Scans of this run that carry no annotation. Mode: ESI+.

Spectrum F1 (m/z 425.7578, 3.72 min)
[189.1566, 83] / [320.8874, 81] / [336.8724, 88] / [345.8756, 86] / [359.8747, 100] / [370.9306, 83] /
[375.7190, 90] / [397.0162, 76] / [401.2759, 79] / [421.9183, 78]

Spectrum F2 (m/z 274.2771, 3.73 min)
[102.0886, 48] / [106.0860, 81] / [124.9082, 64] / [158.9336, 53] / [216.9389, 52] / [216.9698, 48] /
[226.9043, 48] / [234.9462, 100] / [252.9112, 65] / [256.2625, 66]

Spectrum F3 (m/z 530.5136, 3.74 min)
[138.0508, 50] / [291.0457, 48] / [356.1450, 54] / [377.0500, 49] / [392.8538, 58] / [398.2574, 59] /
[398.3487, 50] / [399.3655, 53] / [430.6897, 48] / [498.4874, 100]

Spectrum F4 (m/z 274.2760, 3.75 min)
[134.9467, 35] / [137.0557, 25] / [158.9251, 42] / [198.9290, 37] / [212.9145, 29] / [216.9408, 44] /
[234.9475, 100] / [239.9299, 43] / [256.2608, 28] / [274.2736, 53]

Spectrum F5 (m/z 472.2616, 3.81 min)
[118.0733, 66] / [133.0810, 72] / [337.2516, 75] / [368.8795, 74] / [374.8706, 82] / [387.8705, 68] /
[409.3638, 78] / [426.0580, 82] / [430.8832, 100] / [470.2427, 71]

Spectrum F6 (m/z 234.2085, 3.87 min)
[134.1697, 21] / [174.9886, 23] / [176.9346, 24] / [186.1853, 100] / [192.9556, 22] / [196.9434, 27] /
[198.9293, 60] / [200.9257, 29] / [216.9361, 29] / [217.9403, 26]

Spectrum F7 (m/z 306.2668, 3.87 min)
[132.1050, 26] / [144.0799, 29] / [146.1186, 34] / [183.0326, 22] / [187.1483, 23] / [200.2001, 22] /
[224.8952, 24] / [237.8793, 26] / [244.2246, 100] / [246.2340, 21]

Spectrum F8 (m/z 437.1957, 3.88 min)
[96.0962, 45] / [149.0157, 42] / [164.1177, 43] / [262.9211, 41] / [332.8681, 44] / [341.2299, 43] /
[349.1452, 45] / [351.8149, 42] / [432.8465, 44] / [437.1928, 100]

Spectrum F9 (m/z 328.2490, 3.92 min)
[95.0870, 26] / [161.9922, 27] / [210.8639, 25] / [218.8832, 28] / [224.8954, 25] / [270.9738, 26] /
[284.2116, 25] / [294.9130, 26] / [300.9345, 24] / [328.2448, 100]

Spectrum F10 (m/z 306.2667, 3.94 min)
[102.0894, 21] / [132.1012, 28] / [146.1160, 41] / [156.1735, 24] / [194.1428, 14] / [200.1994, 100] /
[244.2274, 99] / [245.2326, 15] / [269.9238, 14] / [272.8818, 14]

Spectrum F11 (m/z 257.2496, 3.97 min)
[140.0641, 47] / [140.9104, 41] / [143.0742, 45] / [173.9325, 38] / [183.9163, 45] / [193.9570, 41] /
[198.9424, 49] / [232.9373, 41] / [234.9447, 54] / [236.9541, 100]

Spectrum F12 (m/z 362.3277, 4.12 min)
[146.1187, 29] / [229.9946, 25] / [237.8795, 29] / [256.2642, 64] / [280.9016, 30] / [300.2904, 100] /
[300.8964, 30] / [302.1605, 25] / [324.2986, 30] / [356.9523, 29]

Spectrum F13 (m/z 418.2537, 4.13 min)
[114.1267, 34] / [121.0308, 24] / [182.0806, 80] / [227.1740, 100] / [250.1947, 25] / [265.1114, 48] /
[292.7000, 28] / [311.1200, 62] / [315.1671, 25] / [337.9019, 25]

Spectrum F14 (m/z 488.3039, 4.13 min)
[196.2016, 68] / [244.1131, 74] / [358.8861, 79] / [380.8516, 84] / [390.3696, 66] / [392.8329, 71] /
[397.8560, 68] / [428.8572, 100] / [429.8598, 100] / [464.1979, 75]

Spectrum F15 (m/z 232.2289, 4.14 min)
[102.0062, 55] / [106.0859, 69] / [116.9284, 50] / [120.9805, 51] / [131.0776, 55] / [156.9686, 55] /
[158.9709, 58] / [186.9306, 51] / [198.9271, 100] / [200.9468, 58]

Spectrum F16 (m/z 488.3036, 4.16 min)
[308.9048, 21] / [333.3220, 18] / [345.8751, 19] / [352.2704, 17] / [360.8633, 16] / [375.8494, 18] /
[410.8523, 18] / [413.2612, 29] / [446.8649, 21] / [488.2985, 100]

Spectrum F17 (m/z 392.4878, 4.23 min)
[230.0168, 87] / [231.0152, 100] / [232.0141, 69] / [276.8864, 25] / [278.8844, 23] / [280.8804, 33] /
[323.9397, 40] / [325.9397, 27] / [329.1736, 21] / [390.3529, 23]

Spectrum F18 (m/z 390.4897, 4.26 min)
[230.0167, 100] / [231.0156, 81] / [232.0148, 37] / [250.0311, 28] / [278.8781, 68] / [284.9259, 30] /
[312.0940, 36] / [323.9409, 57] / [325.9350, 29] / [336.9118, 30]

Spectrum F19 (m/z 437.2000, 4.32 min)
[121.0001, 91] / [129.1062, 89] / [173.0940, 100] / [174.9990, 93] / [218.0342, 91] / [228.9669, 88] /
[306.8943, 91] / [310.1188, 96] / [311.7076, 86] / [329.1624, 88]

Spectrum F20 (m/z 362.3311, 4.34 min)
[102.0926, 32] / [132.0998, 34] / [146.1184, 33] / [194.1343, 32] / [212.2378, 33] / [256.2601, 62] /
[274.2694, 35] / [293.1426, 36] / [300.2908, 100] / [301.2852, 60]

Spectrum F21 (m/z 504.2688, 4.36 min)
[102.0966, 95] / [146.0178, 70] / [196.0791, 80] / [202.0760, 95] / [315.3457, 73] / [320.9010, 70] /
[348.8628, 95] / [352.0127, 100] / [366.8158, 78] / [379.8004, 75]

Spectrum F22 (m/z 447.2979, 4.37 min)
[328.9103, 23] / [330.3909, 23] / [337.2431, 21] / [344.3160, 19] / [360.3877, 22] / [360.8333, 18] /
[360.8636, 21] / [361.1961, 22] / [367.2314, 17] / [447.2923, 100]

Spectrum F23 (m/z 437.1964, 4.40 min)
[138.0659, 69] / [146.1141, 87] / [217.0811, 70] / [280.1288, 76] / [295.1999, 66] / [303.1328, 64] /
[311.8274, 71] / [345.1950, 79] / [378.8711, 100] / [432.8676, 66]

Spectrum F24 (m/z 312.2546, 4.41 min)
[202.9422, 49] / [203.9153, 60] / [250.9223, 55] / [267.9206, 61] / [269.9140, 100] / [276.9058, 50] /
[277.9095, 65] / [290.8996, 55] / [294.9173, 91] / [299.9071, 69]

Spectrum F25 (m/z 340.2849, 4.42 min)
[181.2209, 39] / [210.1596, 36] / [234.1546, 42] / [246.0437, 38] / [260.8901, 74] / [266.9127, 36] /
[273.0533, 50] / [276.9089, 46] / [300.8618, 37] / [340.2799, 100]

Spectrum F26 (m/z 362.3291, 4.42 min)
[129.0724, 24] / [146.1147, 31] / [195.0166, 24] / [248.9509, 28] / [256.2630, 59] / [257.9588, 23] /
[264.8371, 23] / [288.8879, 22] / [290.1231, 29] / [300.2883, 100]

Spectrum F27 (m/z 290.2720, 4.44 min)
[78.9109, 33] / [102.0919, 46] / [116.0740, 36] / [161.9059, 37] / [173.9326, 35] / [200.1945, 34] /
[203.9094, 34] / [228.2319, 100] / [258.9371, 38] / [272.2584, 35]

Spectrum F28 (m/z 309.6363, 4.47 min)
[139.0747, 65] / [260.1482, 65] / [260.9219, 52] / [266.9156, 53] / [269.9265, 78] / [275.1737, 57] /
[276.9582, 61] / [290.9127, 71] / [293.0538, 61] / [294.9168, 100]

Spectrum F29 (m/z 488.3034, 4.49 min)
[192.0533, 11] / [329.8849, 18] / [368.8849, 16] / [370.8038, 11] / [376.9995, 11] / [413.2609, 19] /
[414.2599, 11] / [470.2859, 11] / [470.2971, 11] / [488.2984, 100]

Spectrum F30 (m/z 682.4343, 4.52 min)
[268.2308, 13] / [311.1046, 12] / [437.1947, 100] / [437.2697, 13] / [438.1933, 26] / [517.9286, 16] /
[543.4897, 16] / [549.8095, 12] / [588.7943, 12] / [645.9880, 14]

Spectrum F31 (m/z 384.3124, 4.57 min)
[193.9626, 95] / [194.0706, 87] / [242.9182, 100] / [250.9757, 80] / [290.8621, 77] / [300.8928, 84] /
[304.8492, 84] / [313.3357, 93] / [344.1940, 80] / [346.9115, 77]

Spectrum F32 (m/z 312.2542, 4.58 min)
[98.0953, 20] / [107.0851, 20] / [134.9381, 21] / [241.1361, 22] / [258.9022, 21] / [263.0987, 21] /
[276.9108, 90] / [294.9183, 29] / [309.9161, 22] / [312.2495, 100]

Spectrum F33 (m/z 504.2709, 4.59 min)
[50.0468, 25] / [177.1078, 29] / [243.9052, 29] / [251.1586, 25] / [255.1555, 28] / [256.1000, 26] /
[320.8550, 26] / [380.0722, 26] / [476.3702, 26] / [504.2651, 100]

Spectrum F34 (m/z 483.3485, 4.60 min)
[160.1192, 27] / [227.1500, 31] / [287.8647, 31] / [330.1813, 27] / [333.9070, 28] / [337.2541, 38] /
[385.7115, 28] / [412.2843, 100] / [413.2854, 29] / [430.2934, 31]

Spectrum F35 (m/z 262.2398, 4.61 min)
[100.0767, 9] / [162.0042, 9] / [182.1005, 11] / [193.9380, 10] / [200.9272, 9] / [214.2157, 100] /
[215.1778, 11] / [215.2199, 10] / [228.9253, 9] / [238.9485, 10]

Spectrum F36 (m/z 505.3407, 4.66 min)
[242.1844, 11] / [247.0527, 13] / [296.2555, 10] / [298.2802, 10] / [329.8887, 10] / [360.3802, 11] /
[360.8443, 10] / [412.2668, 10] / [470.6660, 11] / [505.3352, 100]

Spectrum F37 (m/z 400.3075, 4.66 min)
[171.1139, 18] / [191.2137, 15] / [254.8729, 18] / [287.2038, 18] / [290.8964, 17] / [302.8767, 17] /
[325.8372, 15] / [341.0981, 17] / [356.8510, 18] / [400.3054, 100]

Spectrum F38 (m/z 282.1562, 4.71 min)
[113.9836, 71] / [122.1120, 91] / [135.1438, 74] / [208.1060, 100] / [211.0920, 73] / [227.1769, 80] /
[230.9245, 73] / [244.1353, 77] / [253.1448, 83] / [277.7371, 73]

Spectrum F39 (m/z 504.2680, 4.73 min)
[147.1133, 4] / [245.2206, 4] / [291.0349, 4] / [334.0992, 5] / [337.2518, 4] / [355.0941, 5] /
[472.2589, 5] / [486.2470, 19] / [488.2973, 5] / [504.2617, 100]

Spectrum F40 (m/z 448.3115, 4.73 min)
[159.1182, 45] / [209.1310, 29] / [213.1617, 29] / [227.1399, 34] / [251.1740, 37] / [255.1774, 38] /
[267.1725, 36] / [319.2413, 37] / [337.2524, 100] / [338.2578, 42]

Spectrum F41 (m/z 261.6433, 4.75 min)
[107.0895, 60] / [168.0856, 75] / [187.0964, 62] / [188.1016, 68] / [226.1195, 62] / [231.1419, 100] /
[235.1207, 72] / [236.9321, 72] / [240.1422, 62] / [244.1348, 71]

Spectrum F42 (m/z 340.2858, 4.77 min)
[154.9690, 87] / [168.8524, 100] / [181.8988, 89] / [187.1455, 91] / [224.9041, 84] / [224.9309, 82] /
[232.9022, 87] / [251.8460, 95] / [288.8844, 95] / [325.1226, 86]

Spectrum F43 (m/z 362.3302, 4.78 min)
[132.0993, 9] / [146.1192, 12] / [167.1304, 7] / [212.2356, 15] / [213.2351, 7] / [240.2706, 6] /
[256.2587, 16] / [256.2911, 6] / [300.2884, 100] / [301.2909, 16]

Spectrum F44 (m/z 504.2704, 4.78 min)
[158.0044, 68] / [203.1574, 100] / [207.1171, 68] / [337.1711, 95] / [377.0031, 67] / [378.2012, 77] /
[402.0484, 67] / [407.8198, 85] / [428.8459, 71] / [442.0606, 68]

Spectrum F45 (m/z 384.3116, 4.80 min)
[174.0034, 22] / [179.1039, 17] / [231.0787, 19] / [261.8832, 21] / [322.8638, 17] / [323.2232, 18] /
[331.2213, 33] / [337.0435, 17] / [341.0464, 18] / [384.3059, 100]

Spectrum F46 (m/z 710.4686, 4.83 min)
[264.0999, 12] / [283.9167, 11] / [377.0924, 13] / [437.1914, 100] / [438.1928, 37] / [438.2890, 24] /
[487.2410, 13] / [518.6029, 14] / [581.8406, 13] / [650.2511, 12]

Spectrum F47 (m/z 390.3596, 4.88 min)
[183.0759, 28] / [284.2949, 46] / [286.8566, 30] / [286.8802, 28] / [328.3196, 100] / [329.3176, 30] /
[344.4231, 28] / [357.8736, 35] / [369.3193, 27] / [390.3551, 57]

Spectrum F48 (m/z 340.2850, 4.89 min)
[119.0826, 22] / [174.1871, 19] / [184.1079, 17] / [199.1238, 17] / [228.2243, 17] / [236.1829, 19] /
[270.9212, 18] / [281.2450, 20] / [299.8966, 17] / [340.2801, 100]

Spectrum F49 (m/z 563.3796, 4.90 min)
[184.0768, 48] / [243.1198, 17] / [271.1635, 17] / [285.9980, 17] / [319.0795, 17] / [346.3931, 21] /
[352.8268, 18] / [413.0947, 18] / [547.3092, 21] / [563.3761, 100]

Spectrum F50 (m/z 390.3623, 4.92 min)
[146.1226, 34] / [220.1071, 33] / [268.9118, 32] / [275.7223, 29] / [284.2924, 46] / [318.8737, 31] /
[328.3225, 100] / [329.3206, 44] / [335.3261, 30] / [361.0829, 34]

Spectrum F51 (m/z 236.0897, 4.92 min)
[103.9581, 50] / [130.0074, 53] / [155.9215, 49] / [180.9507, 47] / [184.9294, 54] / [186.9336, 72] /
[198.9333, 100] / [200.9271, 48] / [216.9410, 49] / [218.9364, 47]

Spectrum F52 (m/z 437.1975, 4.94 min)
[107.0881, 15] / [117.0727, 14] / [184.0946, 15] / [228.1434, 15] / [261.9484, 22] / [299.8935, 14] /
[303.1195, 23] / [338.8537, 15] / [378.8689, 21] / [437.1913, 100]

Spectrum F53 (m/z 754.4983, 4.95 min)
[340.2813, 100] / [341.2840, 33] / [437.1874, 38] / [439.2014, 29] / [522.9285, 37] / [562.7800, 29] /
[587.1782, 28] / [629.3483, 30] / [642.8572, 24] / [660.2453, 25]

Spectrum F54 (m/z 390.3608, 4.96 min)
[129.0273, 40] / [132.1022, 100] / [149.0234, 41] / [268.9054, 39] / [288.9863, 45] / [299.3117, 40] /
[313.1284, 44] / [328.3200, 81] / [335.8509, 40] / [390.3574, 55]

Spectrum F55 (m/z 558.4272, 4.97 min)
[135.1000, 40] / [143.1173, 42] / [175.1296, 100] / [184.0710, 39] / [232.9239, 42] / [331.2232, 40] /
[430.7806, 44] / [490.7895, 40] / [490.8187, 49] / [497.2626, 46]

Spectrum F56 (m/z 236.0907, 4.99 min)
[100.9866, 68] / [109.0753, 60] / [120.0768, 63] / [127.0067, 100] / [134.9407, 84] / [145.1016, 76] /
[161.0571, 79] / [178.1579, 68] / [182.0201, 73] / [212.9285, 82]

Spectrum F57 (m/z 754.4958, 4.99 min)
[311.2206, 19] / [325.2491, 16] / [340.2815, 100] / [341.2859, 32] / [406.1949, 15] / [437.1866, 30] /
[506.2136, 14] / [540.7718, 16] / [588.3557, 14] / [599.2120, 19]

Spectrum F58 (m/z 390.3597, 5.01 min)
[95.0852, 31] / [128.9846, 33] / [284.2969, 74] / [293.8999, 36] / [297.7415, 31] / [328.3239, 100] /
[329.3242, 38] / [336.9019, 40] / [372.3419, 46] / [390.3546, 80]

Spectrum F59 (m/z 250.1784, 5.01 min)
[91.0560, 34] / [98.9760, 32] / [140.9108, 24] / [144.9770, 27] / [147.9279, 25] / [198.9275, 41] /
[200.9460, 24] / [216.9402, 41] / [224.9435, 32] / [234.9461, 100]

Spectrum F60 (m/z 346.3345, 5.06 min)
[102.0898, 13] / [103.0920, 8] / [150.1056, 8] / [284.2946, 100] / [285.2974, 22] / [285.3428, 11] /
[286.3018, 11] / [288.1315, 8] / [328.3191, 26] / [346.3298, 39]

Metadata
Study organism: Bryozoan and Tunicates
Instrument: maXis
Preparation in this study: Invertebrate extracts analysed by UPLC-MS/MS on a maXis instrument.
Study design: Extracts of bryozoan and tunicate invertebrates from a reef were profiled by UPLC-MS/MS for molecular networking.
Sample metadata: method: UPLC-MS/MS, maXis; material: invertebrate extract (bryozoan or tunicate)
Study: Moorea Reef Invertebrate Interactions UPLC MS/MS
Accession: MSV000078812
